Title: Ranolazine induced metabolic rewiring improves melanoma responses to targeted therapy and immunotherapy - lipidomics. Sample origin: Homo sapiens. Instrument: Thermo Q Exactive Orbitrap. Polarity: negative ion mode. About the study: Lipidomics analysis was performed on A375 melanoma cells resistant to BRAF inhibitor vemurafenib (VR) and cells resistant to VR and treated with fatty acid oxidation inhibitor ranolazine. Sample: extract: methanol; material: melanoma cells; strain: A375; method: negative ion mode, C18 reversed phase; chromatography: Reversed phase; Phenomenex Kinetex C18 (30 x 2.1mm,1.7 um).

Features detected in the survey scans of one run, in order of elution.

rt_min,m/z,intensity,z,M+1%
0.23,548.6407,7.2e5,-,-
0.23,334.8432,6.1e5,-,-
0.23,490.6824,4.9e5,-,-
0.23,434.7682,4.7e5,-,-
0.23,492.6793,4.4e5,-,-
0.23,436.7656,4.2e5,-,-
0.23,302.0663,4.1e5,-,-
0.25,338.9374,8.0e6,1,7
0.25,258.9133,6.5e6,-,-
0.25,178.9719,5.1e6,-,-
0.25,316.8899,4.9e6,-,-
0.25,314.8931,4.8e6,-,-
0.25,256.9342,4.3e6,-,-
0.25,258.9313,2.8e6,-,-
0.25,294.8424,2.6e6,-,-
0.25,316.8721,2.5e6,-,-
0.25,398.8751,2.5e6,-,-
0.25,478.8992,2.3e6,-,-
0.25,396.8960,2.3e6,-,-
0.25,398.8930,2.1e6,-,-
0.25,234.8865,2.1e6,-,-
0.25,232.8895,2.0e6,-,-
0.25,480.8964,2.0e6,-,-
0.25,260.9104,1.9e6,-,-
0.25,480.8782,1.9e6,-,-
0.25,538.8551,1.8e6,-,-
0.25,400.8721,1.6e6,-,-
0.25,318.8869,1.6e6,-,-
0.25,514.8103,1.5e6,-,-
0.25,318.8690,1.5e6,-,-
0.25,536.8578,1.4e6,-,-
0.25,374.8306,1.4e6,-,-
0.25,376.8277,1.3e6,-,-
0.25,456.8518,1.3e6,-,-
0.25,596.8144,1.3e6,-,-
0.25,372.8516,1.2e6,-,-
0.25,618.8611,1.2e6,-,-
0.25,482.8754,1.2e6,-,-
0.25,342.8961,1.2e6,-,-
0.25,458.8309,1.0e6,-,-
0.25,456.8339,1.0e6,-,-
0.25,174.9301,1.0e6,-,-
0.25,680.8139,9.5e5,-,-
0.25,434.7863,9.1e5,-,-
0.25,594.8167,9.0e5,-,-
0.25,454.8548,9.0e5,-,-
0.25,654.7726,8.9e5,-,-
0.25,540.8524,8.3e5,-,-
0.25,656.7692,8.2e5,-,-
0.25,400.8901,7.6e5,-,-
0.25,342.9307,7.6e5,-,-
0.25,622.8570,7.5e5,-,-
0.25,432.7893,7.5e5,-,-
0.25,538.8365,7.3e5,-,-
0.25,676.8196,7.3e5,-,-
0.25,598.8119,7.0e5,-,-
0.25,176.9273,6.9e5,-,-
0.25,376.8100,6.8e5,-,-
0.25,176.9093,6.7e5,-,-
0.25,540.8339,6.7e5,-,-
0.25,376.8457,6.5e5,-,-
0.25,564.8967,6.5e5,-,-
0.25,482.8935,6.3e5,-,-
0.25,236.8836,6.1e5,-,-
0.25,516.7891,5.7e5,-,-
0.25,514.7272,5.6e5,-,-
0.25,536.7742,5.5e5,-,-
0.25,456.7685,5.1e5,-,-
0.25,572.6858,4.4e5,-,-
0.25,378.8247,4.2e5,-,-
0.25,260.9284,4.2e5,-,-
0.25,514.7921,4.1e5,-,-
0.25,378.8068,4.0e5,-,-
0.25,516.7241,3.8e5,-,-
0.25,243.0621,3.2e5,-,-
0.25,168.0269,3.0e5,-,-
0.27,362.9820,1.1e7,1,11
0.27,282.9579,1.0e7,-,-
0.27,280.9788,9.1e6,-,-
0.27,444.9850,7.4e6,1,12
0.27,364.9609,6.0e6,1,7
0.27,526.9882,5.6e6,1,12
0.27,420.9407,4.8e6,-,-
0.27,340.9167,4.8e6,-,-
0.27,502.9439,3.8e6,-,-
0.27,422.9198,3.8e6,-,-
0.27,198.9749,3.5e6,-,-
0.27,608.9916,3.2e6,1,19
0.27,446.9642,3.2e6,-,-
0.27,422.9376,3.1e6,-,-
0.27,584.9470,3.0e6,1,14
0.27,282.9756,2.9e6,-,-
0.27,504.9411,2.6e6,-,-
0.27,560.9023,2.3e6,-,-
0.27,504.9228,2.3e6,-,-
0.27,562.8996,2.1e6,-,-
0.27,666.9504,1.8e6,-,-
0.27,134.0461,1.8e6,-,-
0.27,644.9042,1.7e6,-,-
0.27,642.9058,1.7e6,-,-
0.27,200.9541,1.7e6,-,-
0.27,620.8594,1.5e6,-,-
0.27,342.9134,1.5e6,-,-
0.27,260.9759,1.4e6,-,-
0.27,424.9168,1.1e6,-,-
0.27,678.8170,1.0e6,-,-
0.27,200.9720,9.9e5,-,-
0.27,666.8673,9.5e5,-,-
0.27,700.8646,8.7e5,-,-
0.27,538.7716,8.0e5,-,-
0.27,260.8925,7.7e5,-,-
0.27,586.8608,6.9e5,-,-
0.27,668.8651,6.8e5,-,-
0.27,298.9318,6.7e5,-,-
0.27,318.8512,6.6e5,-,-
0.27,460.9592,6.6e5,-,-
0.27,808.9092,6.2e5,-,-
0.27,806.9122,6.2e5,-,-
0.27,600.9210,5.8e5,-,-
0.27,596.7304,5.7e5,-,-
0.27,578.8738,5.1e5,-,-
0.27,380.9360,4.9e5,-,-
0.27,832.9544,4.6e5,-,-
0.27,436.9144,4.5e5,-,-
0.27,356.8912,4.4e5,-,-
0.27,658.8788,4.1e5,-,-
0.27,866.8686,4.1e5,-,-
0.27,718.8359,3.5e5,-,-
0.27,380.9530,3.4e5,-,-
0.27,266.0897,3.3e5,-,-
0.27,554.8288,3.1e5,-,-
0.27,598.7281,3.0e5,-,-
0.27,694.7913,3.0e5,-,-
0.27,890.9133,2.9e5,-,-
0.27,636.8343,2.8e5,-,-
0.27,888.8324,2.6e5,-,-
0.27,552.8313,2.6e5,-,-
0.27,716.8379,2.3e5,-,-
0.27,564.8136,2.3e5,-,-
0.27,332.8640,2.2e5,-,-
0.29,387.0264,2.6e7,1,10
0.29,305.0233,2.3e7,1,8
0.29,469.0294,1.7e7,1,13
0.29,223.0197,1.2e7,1,6
0.29,551.0328,9.1e6,1,17
0.29,633.0360,4.8e6,1,17
0.29,715.0393,2.3e6,1,21
0.29,690.9946,2.2e6,1,16
0.29,608.9083,1.3e6,-,-
0.29,485.0035,1.2e6,-,-
0.29,269.1033,1.1e6,-,-
0.29,690.9116,1.0e6,-,-
0.29,567.0065,1.0e6,-,-
0.29,403.0003,9.7e5,-,-
0.29,797.0423,9.4e5,-,-
0.29,772.9979,9.3e5,-,-
0.29,542.9623,9.0e5,-,-
0.29,632.9525,7.9e5,-,-
0.29,624.9653,7.4e5,-,-
0.29,649.0096,7.0e5,-,-
0.29,830.9568,6.3e5,-,-
0.29,378.9559,6.1e5,-,-
0.29,772.9147,5.6e5,-,-
0.29,855.0006,5.2e5,-,-
0.29,320.9972,5.2e5,-,-
0.29,509.0220,5.0e5,-,-
0.29,682.9239,4.8e5,-,-
0.29,610.9053,4.7e5,-,-
0.29,706.9683,4.7e5,-,-
0.29,830.8737,4.4e5,-,-
0.29,750.8704,4.1e5,-,-
0.29,879.0452,4.1e5,-,-
0.29,740.8826,3.9e5,-,-
0.29,528.9017,3.8e5,-,-
0.29,888.9149,3.8e5,-,-
0.29,742.8811,3.5e5,-,-
0.29,806.8298,3.5e5,-,-
0.29,602.9197,3.4e5,-,-
0.29,692.9096,3.4e5,-,-
0.29,774.9961,3.4e5,-,-
0.29,731.0129,3.3e5,-,-
0.29,890.8320,3.2e5,-,-
0.29,764.9263,3.2e5,-,-
0.29,684.9241,3.0e5,-,-
0.29,438.9116,2.8e5,-,-
0.29,766.9248,2.7e5,-,-
0.29,462.9379,2.6e5,-,-
0.29,706.8851,2.6e5,-,-
0.29,832.8737,2.4e5,-,-
0.29,682.8408,2.4e5,-,-
0.29,846.9304,2.2e5,-,-
0.29,588.9433,2.2e5,-,-
0.29,658.7962,2.0e5,-,-
0.29,937.0041,1.9e5,-,-
0.31,141.0158,5.2e7,1,5
0.31,345.0158,7.9e5,-,-
0.31,427.0190,6.8e5,-,-
0.31,714.9561,6.2e5,-,-
0.31,373.0108,5.7e5,-,-
0.31,320.9714,5.3e5,-,-
